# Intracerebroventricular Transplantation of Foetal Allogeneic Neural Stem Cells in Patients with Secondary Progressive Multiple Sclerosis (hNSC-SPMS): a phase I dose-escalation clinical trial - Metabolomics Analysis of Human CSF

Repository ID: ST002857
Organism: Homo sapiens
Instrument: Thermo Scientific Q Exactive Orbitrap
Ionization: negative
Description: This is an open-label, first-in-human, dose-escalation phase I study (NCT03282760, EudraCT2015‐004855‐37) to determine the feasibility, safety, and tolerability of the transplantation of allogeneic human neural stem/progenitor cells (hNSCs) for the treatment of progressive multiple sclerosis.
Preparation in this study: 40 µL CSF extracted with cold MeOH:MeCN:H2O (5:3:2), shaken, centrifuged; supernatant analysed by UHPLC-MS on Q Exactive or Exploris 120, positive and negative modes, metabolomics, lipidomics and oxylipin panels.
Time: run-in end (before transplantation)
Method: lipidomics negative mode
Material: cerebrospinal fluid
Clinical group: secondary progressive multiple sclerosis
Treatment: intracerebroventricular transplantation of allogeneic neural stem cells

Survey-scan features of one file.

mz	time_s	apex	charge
522.083	141	4.8e5	-
433.066	141	4.2e5	1
509.064	141	3.2e5	1
304.964	141	3.1e5	-
743.139	141	2.0e5	1
429.046	141	1.5e5	1
375.025	141	1.4e5	1
347.011	141	1.3e5	-
645.317	141	5.1e5	1
419.050	141	2.8e5	1
337.236	141	2.6e5	-
431.302	141	2.0e5	-
255.233	142	9.8e6	1
695.312	144	5.3e5	1
205.159	144	3.9e5	1
313.079	145	1.4e7	-
314.078	145	2.6e6	-
315.075	145	2.0e6	1
581.140	145	6.7e5	1
389.291	145	6.2e5	-
281.249	145	3.5e5	1
575.106	145	1.2e5	-
571.112	146	7.0e5	1
395.069	146	2.9e5	1
135.047	146	1.5e5	-
223.376	146	8.8e5	1
222.677	146	5.9e5	-
635.037	146	2.1e5	1
238.671	146	1.8e5	-
222.937	146	1.2e5	-
239.446	147	3.0e5	-
299.051	147	1.8e5	-
463.059	148	4.2e5	1
227.201	148	7.5e5	1
141.016	149	1.8e5	-
637.035	150	1.1e5	1
403.092	151	1.1e7	1
387.061	151	4.0e5	1
523.062	151	3.2e5	1
331.053	151	2.3e5	-
313.043	151	1.4e5	-
224.028	151	4.3e7	1
448.065	151	5.7e5	-
150.988	151	1.4e5	-
227.004	151	1.4e5	-
226.007	151	1.3e5	-
493.069	151	1.3e5	-
321.063	151	1.2e5	-
223.028	152	2.6e8	-
239.059	152	8.1e7	-
225.025	152	2.8e7	1
240.059	152	1.0e7	1
241.056	152	7.9e6	1
223.376	152	1.1e6	-
321.050	152	5.4e5	1
222.683	152	4.3e5	-
865.215	152	4.3e5	1
283.086	152	3.6e5	-
438.830	152	3.4e5	-
239.446	152	3.4e5	-
361.260	152	3.3e5	-
206.996	152	1.6e5	-
335.573	152	1.5e5	-
923.240	153	2.0e7	1
593.122	153	1.7e6	1
815.179	153	7.6e5	1
301.006	153	4.3e5	-
448.083	153	3.4e5	-
535.134	153	3.3e5	-
460.091	153	2.8e5	-
524.112	153	2.8e5	1
545.118	153	2.2e5	-
529.103	153	2.1e5	-
684.173	153	2.0e5	-
499.072	153	2.0e5	-
228.966	153	2.0e5	-
835.188	153	1.9e5	-
520.104	153	1.8e5	-
905.229	153	1.6e5	-
359.084	153	1.5e5	-
653.089	153	1.4e5	-
271.013	153	1.2e5	-
743.139	154	1.3e6	1
317.037	154	5.0e5	-
611.133	154	4.4e5	1
544.122	154	3.9e5	-
525.133	154	3.6e5	-
501.087	154	2.6e5	-
683.173	154	2.5e5	-
834.190	154	2.0e5	-
685.170	154	1.8e5	-
450.061	154	1.4e5	-
339.002	154	1.4e5	-
525.079	154	1.2e5	-
431.033	154	3.7e5	1
253.217	154	1.7e5	-
507.121	155	5.5e6	-
343.053	155	1.7e5	-
283.264	155	6.4e6	1
745.388	155	2.4e5	-
141.016	155	2.2e5	-
365.267	155	1.8e5	-
135.047	155	1.7e5	-
447.119	155	1.3e5	-
167.044	155	1.2e5	-
734.095	155	1.1e5	-
655.159	156	5.5e5	1
645.130	156	5.0e5	1
241.217	156	3.1e5	-
849.220	156	1.1e5	-
447.064	158	1.5e6	-
387.097	158	7.9e5	1
449.061	158	3.4e5	-
507.086	158	6.1e5	1
475.131	158	1.3e5	-
493.069	159	1.5e5	-
597.080	159	2.0e5	-
602.089	160	3.6e5	-
158.974	160	3.0e5	-
449.044	160	4.7e6	1
575.070	160	5.9e5	1
510.065	160	1.6e5	-
579.068	160	1.3e5	-
893.156	160	1.2e5	1
623.126	161	1.8e5	1
379.001	161	1.6e5	-
524.062	161	1.1e5	-
655.422	162	1.5e5	-
695.312	163	1.0e6	1
419.051	163	4.4e5	1
509.064	163	3.2e5	-
304.964	163	3.2e5	-
603.088	163	3.1e5	1
377.004	164	8.9e5	1
674.129	164	4.0e5	-
222.683	164	3.3e5	-
650.108	164	2.7e5	-
695.165	164	2.2e5	1
347.011	164	1.9e5	-
1224.274	164	1.8e5	-
595.156	164	1.2e5	-
313.079	164	2.5e7	-
297.047	164	2.0e7	-
314.078	164	5.1e6	-
298.046	164	3.5e6	1
315.075	164	3.3e6	1
299.044	164	2.5e6	1
311.099	164	1.2e6	-
571.112	164	9.2e5	1
581.140	164	7.2e5	1
242.056	164	6.3e5	-
395.069	164	5.3e5	1
158.974	164	3.4e5	-
337.236	164	3.2e5	1
135.047	164	3.1e5	-
312.099	164	2.7e5	-
221.049	164	2.0e5	-
159.946	164	1.4e5	-
575.107	164	1.3e5	-
255.233	165	1.4e7	1
223.376	165	7.3e5	-
222.678	165	6.0e5	-
357.014	165	5.2e5	1
717.357	165	5.0e5	1
535.135	165	3.2e5	1
729.179	165	2.4e5	-
239.446	165	2.2e5	-
238.671	165	1.9e5	-
719.150	165	1.7e5	-
222.937	165	1.4e5	-
599.060	166	1.7e6	1
635.037	166	8.2e5	1
509.009	166	3.8e5	1
581.050	166	3.4e5	-
662.056	166	3.3e5	1
301.023	166	3.0e5	-
1061.183	166	2.0e5	-
759.042	166	1.2e5	1
418.960	166	1.1e5	-
389.291	167	1.6e6	1
465.057	167	1.7e5	-
537.133	167	1.4e5	-
281.249	168	7.6e5	1
997.259	168	1.2e5	-
225.007	169	2.2e5	-
511.117	169	1.8e5	-
300.025	170	4.0e5	-
179.056	170	1.4e5	-
983.206	170	1.4e5	1
461.396	170	1.3e5	-
672.149	170	1.3e5	-
524.061	170	1.1e5	-
299.027	170	1.9e6	-
597.100	171	3.3e5	-
242.176	171	1.5e5	-
669.120	171	1.2e5	-
269.249	171	2.3e5	-
505.051	171	2.3e5	-
339.002	172	1.6e5	-
417.072	172	1.3e5	-
465.109	172	7.3e6	1
743.140	172	2.4e6	-
508.122	172	2.2e6	-
594.123	172	2.0e6	-
815.179	172	1.4e6	1
595.121	172	1.3e6	1
317.037	172	6.4e5	-
431.124	172	4.0e5	1
431.086	172	3.1e5	-
1134.224	172	3.0e5	1
734.096	172	2.5e5	-
653.089	172	2.4e5	-
393.070	172	1.5e5	-
579.180	172	1.3e5	-
461.116	173	3.7e8	1
923.240	173	3.6e7	1
521.137	173	2.2e7	1
389.077	173	1.5e7	1
371.066	173	4.0e6	1
593.122	173	3.0e6	-
497.093	173	2.6e6	1
744.140	173	1.9e6	1
543.121	173	1.3e6	1
683.173	173	6.1e5	-
525.132	173	5.6e5	1
684.174	173	4.7e5	1
833.189	173	4.5e5	1
1133.223	173	2.6e5	-
906.229	173	2.5e5	1
529.104	173	2.4e5	1
281.016	173	1.8e5	-
582.050	173	1.8e5	-
461.389	173	1.6e5	-
490.998	173	1.5e5	-
504.122	173	1.5e5	-
460.836	173	1.3e5	-
375.059	173	1.1e5	-
509.118	174	1.6e6	1
158.974	174	2.9e5	-
905.229	174	2.6e5	-
359.084	174	1.9e5	-
460.844	174	1.8e5	-
146.965	174	1.2e5	-
151.005	174	5.7e5	-
655.159	174	5.3e5	1
645.130	174	4.0e5	1
460.077	175	6.1e5	-
1073.256	175	5.1e5	1
654.089	175	1.5e5	-
998.258	176	1.5e5	1
223.376	176	1.3e5	-
475.131	177	3.1e5	1
745.387	177	2.9e5	1
365.267	178	2.4e5	1
283.264	178	1.2e7	1
417.323	179	1.9e5	1
655.123	180	2.3e5	1
535.135	180	3.6e5	1
595.155	180	3.3e5	1
253.075	180	2.3e5	-
571.112	180	1.2e5	1
521.083	181	4.7e7	1
445.085	181	7.4e6	1
449.044	181	3.4e6	1
611.133	181	2.9e6	1
647.110	181	2.5e6	1
581.104	181	2.0e6	1
525.077	181	1.7e6	1
491.090	181	1.6e6	1
674.129	181	1.2e6	1
377.004	181	9.9e5	1
1224.274	181	8.4e5	1
1223.274	181	6.8e5	-
419.051	181	5.7e5	1
695.166	181	4.4e5	1
603.086	181	4.1e5	1
509.065	181	3.9e5	1
304.964	181	3.0e5	-
347.011	181	2.8e5	1
589.070	181	1.4e5	1
551.111	181	1.3e5	1
729.178	182	6.8e5	1
731.067	182	1.8e5	-
657.141	182	1.7e5	1
743.191	182	1.2e5	1
719.150	182	3.0e5	1
1284.241	182	1.5e5	1
1283.240	182	1.2e5	-
671.100	183	4.4e6	1
707.077	183	8.3e5	1
734.096	184	3.3e5	1
746.169	184	1.6e5	1
519.104	184	3.8e5	-
669.120	185	2.1e5	1
595.102	187	1.2e6	1
535.099	188	5.2e5	1
793.169	188	1.2e5	1
311.296	189	2.3e5	1
803.198	189	1.4e5	1
820.188	189	1.1e5	1
747.138	194	1.5e5	-
893.158	195	1.3e5	1
743.192	197	1.6e5	1
683.173	199	1.7e5	1
593.123	200	1.7e6	1
533.407	205	2.6e5	-
236.992	207	1.8e5	-
473.385	209	1.9e5	-
687.579	225	1.7e5	-
701.595	226	6.1e5	1
641.573	226	1.7e5	1
677.551	226	1.3e5	1
785.671	234	1.3e5	-
389.310	259	4.5e5	1
436.206	264	1.8e5	-
209.949	265	1.4e6	-
182.929	265	1.6e5	-
211.946	266	2.0e5	-
210.950	267	1.8e5	-
421.187	267	1.4e5	-
477.250	269	2.0e5	-
287.995	269	1.8e5	1
411.158	272	1.8e5	-
435.203	273	7.2e5	-
525.250	276	1.7e5	-
201.025	282	2.9e6	1
217.003	282	1.4e6	1
187.009	282	4.2e5	-
202.987	282	2.5e5	1
343.038	282	1.5e5	1
359.015	282	1.4e5	1
236.992	283	3.1e5	-
283.029	283	1.5e5	1
234.976	284	1.5e5	1
158.975	285	2.8e5	1
